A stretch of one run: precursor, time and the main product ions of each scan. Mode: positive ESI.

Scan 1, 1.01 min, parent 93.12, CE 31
57.08 (0.115)
75.04 (1.000)

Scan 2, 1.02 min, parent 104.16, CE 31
62.10 (1.000)
86.08 (0.829)
87.07 (0.142)

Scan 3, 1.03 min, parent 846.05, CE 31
324.83 (0.126)
486.06 (0.198)
486.68 (0.597)
504.87 (0.076)
629.09 (0.060)
647.16 (0.042)
648.30 (0.170)
648.93 (0.751)
666.53 (0.637)
667.24 (0.047)
674.85 (0.112)
682.01 (0.036)
683.86 (0.027)
701.98 (0.026)
744.04 (0.041)
810.69 (0.708)
814.34 (0.059)
828.59 (1.000)

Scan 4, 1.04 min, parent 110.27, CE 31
67.10 (0.071)
68.17 (0.059)
69.24 (0.032)
81.39 (0.042)
82.14 (0.128)
83.09 (0.124)
93.08 (1.000)

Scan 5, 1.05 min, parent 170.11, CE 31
124.11 (1.000)
152.98 (0.226)

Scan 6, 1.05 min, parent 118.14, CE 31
72.12 (1.000)

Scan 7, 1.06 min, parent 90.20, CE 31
59.26 (0.028)
61.50 (0.523)
62.23 (0.335)
72.04 (1.000)
73.14 (0.095)
90.20 (0.038)

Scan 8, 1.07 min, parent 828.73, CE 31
320.20 (0.213)
323.99 (0.144)
324.98 (0.483)
486.42 (0.121)
629.83 (0.049)
632.48 (0.162)
658.63 (0.108)
666.99 (0.210)
710.71 (0.644)
743.39 (0.209)
750.22 (0.169)
763.95 (0.160)
767.85 (0.165)
788.93 (0.218)
810.93 (1.000)

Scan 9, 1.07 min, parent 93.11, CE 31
57.15 (0.126)
75.07 (1.000)

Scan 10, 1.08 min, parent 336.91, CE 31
169.18 (1.000)

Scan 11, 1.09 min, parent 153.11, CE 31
107.08 (0.321)
136.05 (1.000)

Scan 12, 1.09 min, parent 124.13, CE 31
62.98 (0.013)
80.07 (0.012)
81.18 (0.014)
95.21 (0.016)
97.33 (0.030)
106.14 (0.049)
124.07 (1.000)

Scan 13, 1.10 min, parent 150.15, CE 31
104.07 (0.317)
133.04 (1.000)

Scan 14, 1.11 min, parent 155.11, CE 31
107.07 (0.089)
108.11 (0.294)
109.10 (0.281)
136.09 (0.061)
137.11 (1.000)
138.06 (0.890)

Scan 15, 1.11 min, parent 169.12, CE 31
78.11 (0.022)
123.18 (0.030)
124.14 (0.088)
126.11 (0.058)
141.04 (1.000)
142.07 (0.059)
150.95 (0.120)
152.05 (0.261)
153.07 (0.047)
169.10 (0.029)

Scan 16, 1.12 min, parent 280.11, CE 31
262.16 (1.000)

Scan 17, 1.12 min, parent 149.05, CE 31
104.07 (0.330)
131.09 (0.107)
133.04 (1.000)

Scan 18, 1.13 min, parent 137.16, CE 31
57.10 (0.017)
65.16 (0.056)
72.92 (0.032)
81.22 (0.019)
90.17 (0.031)
91.15 (0.019)
92.21 (0.012)
94.14 (0.068)
95.10 (0.028)
100.17 (0.017)
107.99 (0.047)
109.04 (0.019)
110.21 (0.022)
119.01 (0.419)
137.12 (1.000)

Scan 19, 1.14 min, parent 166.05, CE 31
131.07 (0.026)
148.94 (1.000)

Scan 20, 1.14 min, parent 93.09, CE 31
57.10 (0.118)
75.07 (1.000)

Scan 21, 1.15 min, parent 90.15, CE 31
60.17 (0.041)
61.51 (0.374)
62.14 (0.445)
72.06 (1.000)
89.97 (0.046)

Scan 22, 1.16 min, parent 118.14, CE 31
72.08 (1.000)

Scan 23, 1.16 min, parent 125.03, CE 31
67.14 (0.046)
68.18 (0.110)
69.11 (0.288)
79.11 (0.130)
80.37 (0.048)
81.18 (0.255)
82.16 (0.186)
83.14 (0.124)
84.07 (0.055)
93.24 (0.057)
95.19 (0.073)
96.09 (0.394)
97.16 (0.810)
98.17 (0.044)
106.13 (0.376)
107.22 (1.000)
108.10 (0.118)
125.16 (0.299)

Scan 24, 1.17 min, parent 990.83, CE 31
648.50 (0.597)
810.07 (0.536)
915.65 (1.000)
947.34 (0.811)
958.08 (0.291)
973.28 (0.616)

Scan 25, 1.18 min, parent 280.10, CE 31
262.13 (1.000)

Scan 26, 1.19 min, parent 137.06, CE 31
79.13 (0.021)
81.17 (0.258)
83.12 (0.027)
89.31 (0.028)
90.20 (0.146)
91.13 (0.154)
92.13 (0.029)
93.13 (0.130)
94.16 (0.080)
95.16 (0.404)
100.16 (0.070)
101.10 (0.052)
108.10 (0.033)
109.21 (0.194)
110.03 (0.095)
118.22 (0.144)
119.08 (0.327)
137.15 (1.000)

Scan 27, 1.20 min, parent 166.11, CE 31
131.14 (0.023)
148.96 (1.000)

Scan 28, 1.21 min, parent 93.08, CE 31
57.11 (0.114)
75.13 (1.000)

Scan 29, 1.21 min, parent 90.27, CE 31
61.51 (0.250)
62.17 (0.395)
72.03 (1.000)
72.96 (0.033)
90.31 (0.033)

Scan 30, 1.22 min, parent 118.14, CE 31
72.11 (1.000)

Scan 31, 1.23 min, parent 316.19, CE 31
119.04 (0.028)
137.09 (1.000)
154.08 (0.912)
298.14 (0.128)

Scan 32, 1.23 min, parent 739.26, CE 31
442.01 (0.368)
575.94 (0.273)
577.30 (0.875)
627.13 (0.877)
648.27 (1.000)
650.32 (0.717)
654.24 (0.245)
720.19 (0.409)
721.12 (0.954)

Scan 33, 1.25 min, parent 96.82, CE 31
55.12 (0.203)
67.16 (0.135)
68.52 (0.147)
69.13 (0.917)
76.41 (0.040)
79.14 (1.000)

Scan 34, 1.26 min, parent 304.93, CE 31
153.07 (1.000)
175.15 (0.391)
227.11 (0.076)
228.18 (0.022)
270.10 (0.047)
287.16 (0.030)

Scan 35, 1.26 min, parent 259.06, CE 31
110.09 (0.265)
127.05 (1.000)
130.06 (0.101)
153.13 (0.041)
169.14 (0.030)
205.12 (0.029)
223.03 (0.036)
241.02 (0.051)
242.04 (0.079)

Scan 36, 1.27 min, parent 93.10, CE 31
57.07 (0.126)
75.06 (1.000)

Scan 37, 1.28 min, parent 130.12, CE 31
84.06 (1.000)
85.08 (0.027)
102.06 (0.021)

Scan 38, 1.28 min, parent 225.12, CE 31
208.06 (1.000)

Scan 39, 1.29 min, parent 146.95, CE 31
72.11 (0.041)
75.21 (0.035)
85.10 (0.355)
86.10 (0.770)
87.26 (0.090)
100.09 (0.276)
101.20 (0.173)
102.14 (0.087)
103.28 (0.047)
104.22 (0.051)
105.14 (0.048)
110.12 (0.031)
116.07 (0.046)
118.16 (0.189)
119.06 (0.112)
128.14 (1.000)
129.06 (0.710)
130.06 (0.500)

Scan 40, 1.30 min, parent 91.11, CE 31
59.12 (0.023)
61.75 (0.067)
62.39 (0.032)
63.02 (0.205)
72.13 (0.377)
73.00 (1.000)

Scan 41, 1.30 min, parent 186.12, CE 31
139.29 (0.022)
140.14 (0.227)
168.08 (0.060)
169.11 (1.000)
170.17 (0.021)

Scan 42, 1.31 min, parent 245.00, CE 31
113.16 (1.000)

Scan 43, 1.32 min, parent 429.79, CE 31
127.25 (0.044)
140.21 (0.049)
169.13 (0.078)
186.17 (1.000)
297.43 (0.030)
315.89 (0.067)
318.96 (0.031)
341.06 (0.618)
342.08 (0.107)
353.13 (0.111)
358.20 (0.037)
370.12 (0.035)
371.14 (0.034)
378.99 (0.027)
399.76 (0.034)
411.14 (0.052)
412.18 (0.125)
413.29 (0.098)

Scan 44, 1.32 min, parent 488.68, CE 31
164.07 (1.000)
165.20 (0.126)
243.95 (0.040)
245.06 (0.388)
326.10 (0.407)
327.14 (0.043)
343.01 (0.023)
354.15 (0.020)
356.10 (0.027)
358.38 (0.020)
443.77 (0.028)
444.71 (0.057)
469.00 (0.087)
470.04 (0.239)
471.02 (0.055)

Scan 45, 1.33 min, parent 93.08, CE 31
57.08 (0.118)
75.02 (1.000)

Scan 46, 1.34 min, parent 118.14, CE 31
72.12 (0.207)
76.08 (0.030)
100.20 (1.000)

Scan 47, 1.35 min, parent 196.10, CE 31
163.97 (0.031)
178.00 (1.000)
179.05 (0.078)
196.06 (0.300)

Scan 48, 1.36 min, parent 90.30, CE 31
60.27 (0.032)
61.24 (0.163)
62.01 (0.700)
72.04 (1.000)
73.14 (0.042)

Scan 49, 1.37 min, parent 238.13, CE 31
178.12 (0.042)
192.12 (0.081)
194.12 (0.258)
195.18 (0.027)
202.11 (0.029)
220.09 (1.000)
221.10 (0.095)

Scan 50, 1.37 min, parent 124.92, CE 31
67.97 (0.076)
69.17 (0.154)
79.30 (0.031)
81.08 (0.126)
82.12 (0.052)
83.08 (0.020)
95.34 (0.031)
96.14 (0.046)
97.16 (0.194)
106.99 (1.000)
108.06 (0.072)
125.10 (0.086)

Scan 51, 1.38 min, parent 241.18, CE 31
84.10 (0.231)
98.15 (0.030)
128.13 (0.297)
144.21 (0.163)
168.21 (0.030)
196.07 (1.000)
197.18 (0.115)
213.20 (0.054)
222.12 (0.101)
223.16 (0.041)
241.31 (0.063)

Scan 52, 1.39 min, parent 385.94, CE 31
134.09 (0.062)
232.11 (0.021)
250.08 (1.000)

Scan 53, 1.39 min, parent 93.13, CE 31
57.07 (0.115)
75.05 (1.000)

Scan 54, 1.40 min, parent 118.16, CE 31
72.11 (1.000)
100.07 (0.103)

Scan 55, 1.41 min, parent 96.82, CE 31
55.24 (0.296)
55.93 (0.023)
67.01 (0.127)
68.21 (0.151)
69.18 (0.893)
79.09 (1.000)
97.09 (0.113)

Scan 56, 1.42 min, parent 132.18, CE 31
86.22 (1.000)

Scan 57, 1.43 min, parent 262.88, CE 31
86.19 (0.042)
132.11 (1.000)
173.01 (0.034)
186.95 (0.046)
230.93 (0.115)

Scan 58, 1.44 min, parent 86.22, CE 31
69.11 (1.000)

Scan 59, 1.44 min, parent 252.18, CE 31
136.12 (0.368)
137.17 (0.028)
162.10 (0.342)
163.21 (0.023)
188.06 (0.065)
192.11 (0.129)
206.08 (0.552)
207.19 (0.054)
234.09 (1.000)
235.05 (0.109)

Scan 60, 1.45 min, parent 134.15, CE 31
86.17 (0.480)
87.12 (1.000)
88.11 (0.084)

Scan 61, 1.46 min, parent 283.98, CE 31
152.08 (1.000)

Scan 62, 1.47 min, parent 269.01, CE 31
137.19 (1.000)

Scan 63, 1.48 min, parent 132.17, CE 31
86.10 (1.000)

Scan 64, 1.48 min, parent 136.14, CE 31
89.13 (1.000)
90.15 (0.180)

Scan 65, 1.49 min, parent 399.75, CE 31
163.92 (0.398)
198.14 (0.398)
235.15 (0.235)
235.99 (0.240)
262.85 (0.279)
303.58 (0.534)
318.26 (0.338)
322.16 (0.199)
325.25 (0.338)
328.04 (0.425)
330.26 (0.326)
339.41 (0.402)
352.02 (0.263)
353.40 (1.000)
367.19 (0.546)
367.94 (0.212)
382.54 (0.198)
390.13 (0.636)

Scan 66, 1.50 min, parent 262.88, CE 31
86.19 (0.081)
131.08 (0.127)
132.18 (0.214)
148.12 (0.215)
149.08 (0.163)
172.30 (0.097)
173.02 (0.374)
184.99 (0.105)
187.07 (0.440)
203.51 (0.085)
204.22 (0.461)
205.18 (0.095)
215.99 (0.549)
217.03 (0.305)
217.89 (0.138)
230.89 (1.000)
243.96 (0.630)
244.96 (0.304)

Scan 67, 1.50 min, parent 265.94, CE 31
122.17 (0.052)
132.19 (0.931)
134.11 (0.058)
135.18 (0.318)
149.99 (0.095)
176.10 (0.138)
189.88 (0.079)
191.13 (1.000)
192.16 (0.212)
201.02 (0.053)
218.98 (0.380)
220.06 (0.081)
234.01 (0.135)
238.08 (0.055)
247.15 (0.234)
248.14 (0.121)
249.11 (0.048)
251.09 (0.302)

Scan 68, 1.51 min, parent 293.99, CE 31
132.14 (0.024)
276.16 (1.000)

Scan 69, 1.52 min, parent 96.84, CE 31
54.95 (0.519)
69.12 (1.000)
79.04 (0.092)

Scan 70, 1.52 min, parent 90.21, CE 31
60.91 (0.092)
61.95 (0.424)
72.10 (1.000)

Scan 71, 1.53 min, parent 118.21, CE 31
72.11 (1.000)

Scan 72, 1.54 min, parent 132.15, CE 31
86.10 (1.000)

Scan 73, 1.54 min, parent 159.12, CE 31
99.11 (1.000)
100.10 (0.641)
117.12 (0.099)
141.02 (0.199)

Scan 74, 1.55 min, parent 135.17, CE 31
89.17 (1.000)

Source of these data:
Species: Rattus norvegicus
Instrument: Thermo Q Exactive Orbitrap
Sample: material: brain tissue; method: positive mode, reversed phase C18-PFP; chromatography: Reversed phase; ACE Excel 2 C18-PFP (100 x 2.1mm, 2um)
Title: Cocaine administration and withdrawal
